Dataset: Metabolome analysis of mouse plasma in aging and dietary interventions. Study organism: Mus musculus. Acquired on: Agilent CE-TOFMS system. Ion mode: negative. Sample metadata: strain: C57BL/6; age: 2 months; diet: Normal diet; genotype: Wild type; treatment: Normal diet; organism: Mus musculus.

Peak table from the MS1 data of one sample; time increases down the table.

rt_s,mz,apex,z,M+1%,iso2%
657,59.648,1.4e4,-,-,-
657,92.147,9.4e3,-,-,-
657,61.632,1.9e3,-,-,-
658,119.759,1.0e4,-,-,-
658,61.409,2.0e3,-,-,-
658,94.991,1.9e3,-,-,-
659,60.600,3.6e3,-,-,-
659,106.021,2.0e3,-,-,-
660,59.564,1.9e4,-,-,-
660,59.983,1.5e4,-,-,-
660,92.191,4.2e3,-,-,-
660,120.767,3.0e3,-,-,-
660,118.072,1.8e3,-,-,-
661,120.927,2.6e3,-,-,-
661,194.984,1.9e3,-,-,-
662,59.979,1.4e4,-,-,-
662,60.121,8.9e3,-,-,-
662,120.690,3.1e3,-,-,-
662,124.036,2.3e3,-,-,-
663,106.025,1.8e3,-,-,-
663,92.548,1.6e3,-,-,-
664,119.688,1.1e4,-,-,-
664,61.299,2.0e3,-,-,-
664,92.487,1.9e3,-,-,-
664,118.730,1.7e3,-,-,-
665,119.479,1.9e4,-,-,-
665,119.516,1.8e4,-,-,-
665,59.689,1.3e4,-,-,-
665,123.990,2.0e3,-,-,-
666,60.093,1.0e4,-,-,-
666,118.883,1.7e3,-,-,-
666,121.715,1.6e3,-,-,-
666,120.517,4.1e3,-,-,-
667,119.771,9.7e3,-,-,-
667,144.996,2.0e3,-,-,-
667,152.060,1.9e3,-,-,-
668,58.589,3.4e3,-,-,-
668,61.227,2.3e3,-,-,-
669,121.445,2.0e3,-,-,-
670,59.950,7.4e3,-,-,-
670,120.460,4.3e3,-,-,-
670,60.854,2.7e3,-,-,-
670,60.954,2.6e3,-,-,-
670,59.815,9.9e3,-,-,-
670,61.249,2.2e3,-,-,-
670,61.354,2.1e3,-,-,-
670,91.036,1.8e3,-,-,-
671,121.566,1.8e3,-,-,-
672,58.972,4.5e3,-,-,-
672,92.403,2.3e3,-,-,-
672,92.527,1.8e3,-,-,-
672,121.760,1.6e3,-,-,-
672,58.919,4.2e3,-,-,-
673,118.439,1.9e3,-,-,-
674,60.302,5.4e3,-,-,-
674,60.600,3.9e3,-,-,-
676,120.185,7.4e3,-,-,-
676,120.358,4.8e3,-,-,-
676,61.295,2.1e3,-,-,-
676,62.960,1.6e3,-,-,-
676,59.979,1.5e4,-,-,-
676,92.219,3.9e3,-,-,-
676,92.269,3.6e3,-,-,-
676,61.454,1.8e3,-,-,-
677,142.975,2.6e3,-,-,-
678,156.990,1.3e4,-,-,-
678,78.959,1.3e4,-,-,-
678,60.148,7.5e3,-,-,-
678,129.966,2.5e3,-,-,-
678,61.327,2.0e3,-,-,-
678,118.781,1.8e3,-,-,-
679,61.354,1.9e3,-,-,-
679,61.537,1.7e3,-,-,-
680,137.048,2.0e3,-,-,-
681,58.660,4.0e3,-,-,-
681,131.035,2.4e3,-,-,-
681,118.198,2.0e3,-,-,-
681,120.875,2.6e3,-,-,-
681,77.023,1.6e3,-,-,-
682,58.620,4.1e3,-,-,-
682,77.995,3.8e3,-,-,-
682,61.090,3.2e3,-,-,-
682,194.984,1.9e3,-,-,-
683,120.173,7.6e3,-,-,-
683,123.991,1.8e3,-,-,-
684,92.133,1.0e4,-,-,-
684,92.191,4.5e3,-,-,-
684,60.827,2.8e3,-,-,-
684,61.482,1.8e3,-,-,-
684,61.577,1.7e3,-,-,-
684,92.549,1.7e3,-,-,-
685,137.043,2.2e3,-,-,-
686,58.937,4.7e3,-,-,-
686,120.882,2.8e3,-,-,-
686,62.029,2.3e3,-,-,-
686,94.989,1.9e3,-,-,-
687,92.162,8.3e3,-,-,-
687,61.300,2.1e3,-,-,-
687,118.079,2.0e3,-,-,-
688,119.886,7.8e3,-,-,-
688,118.844,1.8e3,-,-,-
689,61.245,2.2e3,-,-,-
689,137.048,1.9e3,-,-,-
690,58.638,3.7e3,-,-,-
690,122.037,2.7e3,-,-,-
690,118.641,1.8e3,-,-,-
691,58.941,4.7e3,-,-,-
691,92.313,2.9e3,-,-,-
691,118.325,2.0e3,-,-,-
691,92.515,1.8e3,-,-,-
692,60.446,4.4e3,-,-,-
692,94.018,3.5e3,-,-,-
692,118.603,1.8e3,-,-,-
693,121.253,2.2e3,-,-,-
693,194.989,1.8e3,-,-,-
693,106.021,1.7e3,-,-,-
693,61.646,1.7e3,-,-,-
693,60.292,5.4e3,-,-,-
693,92.336,3.0e3,-,-,-
693,121.227,2.2e3,-,-,-
693,118.660,1.8e3,-,-,-
693,118.692,1.7e3,-,-,-
694,121.279,2.1e3,-,-,-
695,58.705,4.0e3,-,-,-
695,150.048,1.6e3,-,-,-
696,60.913,2.6e3,-,-,-
696,60.863,2.6e3,-,-,-
697,59.979,1.5e4,-,-,-
697,92.133,9.4e3,-,-,-
697,58.972,4.5e3,-,-,-
697,92.291,3.2e3,-,-,-
697,123.990,2.0e3,-,-,-
697,194.984,1.9e3,-,-,-
697,123.993,2.0e3,-,-,-
697,118.426,1.9e3,-,-,-
697,92.582,1.5e3,-,-,-
698,120.173,7.7e3,-,-,-
698,60.410,4.7e3,-,-,-
698,58.901,4.2e3,-,-,-
698,283.262,1.6e3,-,-,-
699,121.137,2.7e3,-,-,-
700,60.302,5.5e3,-,-,-
700,120.651,3.3e3,-,-,-
700,120.958,2.5e3,-,-,-
701,121.406,1.9e3,-,-,-
701,92.162,5.3e3,-,-,-
702,120.319,5.2e3,-,-,-
702,123.990,1.9e3,-,-,-
703,60.763,3.2e3,-,-,-
703,60.809,2.9e3,-,-,-
703,118.464,2.0e3,-,-,-
703,121.535,1.6e3,-,-,-
703,59.983,1.5e4,-,-,-
703,58.816,4.3e3,-,-,-
703,61.190,2.6e3,-,-,-
703,124.036,2.4e3,-,-,-
704,120.268,5.4e3,-,-,-
705,58.847,4.0e3,-,-,-
706,58.722,4.2e3,-,-,-
706,92.336,2.8e3,-,-,-
707,60.129,8.7e3,-,-,-
707,58.941,4.6e3,-,-,-
707,92.291,3.3e3,-,-,-
707,60.184,6.7e3,-,-,-
707,152.064,1.7e3,-,-,-
708,60.252,5.7e3,-,-,-
708,60.338,5.4e3,-,-,-
709,92.191,4.2e3,-,-,-
709,120.677,3.2e3,-,-,-
709,60.799,3.0e3,-,-,-
709,120.766,3.0e3,-,-,-
709,120.939,2.7e3,-,-,-
709,61.381,2.2e3,-,-,-
709,118.312,1.9e3,-,-,-
710,682.021,3.2e3,-,-,-
710,61.582,1.8e3,-,-,-
711,119.873,8.1e3,-,-,-
711,60.777,2.9e3,-,-,-
711,61.659,1.7e3,-,-,-
711,118.895,1.6e3,-,-,-
713,120.984,2.4e3,-,-,-
713,124.037,2.0e3,-,-,-
713,120.210,7.3e3,-,-,-
715,682.011,3.8e3,1,46,-
715,60.121,8.9e3,-,-,-
715,58.674,4.0e3,-,-,-
715,61.536,2.0e3,-,-,-
715,61.692,1.7e3,-,-,-
717,60.469,4.3e3,-,-,-
717,59.983,1.5e4,-,-,-
718,120.933,2.6e3,-,-,-
719,120.984,2.4e3,-,-,-
719,92.442,2.2e3,-,-,-
719,152.060,1.6e3,-,-,-
720,120.204,6.7e3,-,-,-
721,120.319,5.0e3,-,-,-
721,194.989,2.2e3,-,-,-
721,118.464,2.0e3,-,-,-
722,61.213,2.4e3,-,-,-
723,119.955,6.9e3,-,-,-
